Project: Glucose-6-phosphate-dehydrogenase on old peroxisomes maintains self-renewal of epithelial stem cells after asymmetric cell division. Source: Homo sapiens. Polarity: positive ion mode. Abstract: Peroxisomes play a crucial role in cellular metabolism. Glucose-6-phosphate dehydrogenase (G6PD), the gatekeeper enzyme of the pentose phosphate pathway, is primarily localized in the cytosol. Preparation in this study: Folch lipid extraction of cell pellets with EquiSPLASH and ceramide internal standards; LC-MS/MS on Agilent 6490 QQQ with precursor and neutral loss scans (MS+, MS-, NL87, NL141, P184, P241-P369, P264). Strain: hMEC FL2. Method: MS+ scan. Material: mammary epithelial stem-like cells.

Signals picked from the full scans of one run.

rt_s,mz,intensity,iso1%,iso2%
1682,450.400,9.5e2,-,-
1698,450.200,1.2e3,-,-
1702,413.200,1.4e3,-,-
1702,401.100,1.0e3,-,-
1719,416.200,9.5e2,-,-
1735,409.200,1.6e3,-,-
1745,400.200,1.5e3,-,-
1759,402.100,1.3e3,-,-
1780,413.100,1.5e3,-,-
1788,402.200,1.2e3,-,-
1792,404.200,1.4e3,-,-
1802,409.100,1.3e3,-,-
1818,429.100,8.0e2,-,-
1831,404.100,1.1e3,-,-
1843,402.200,1.5e3,-,-
1902,404.200,1.1e3,-,-
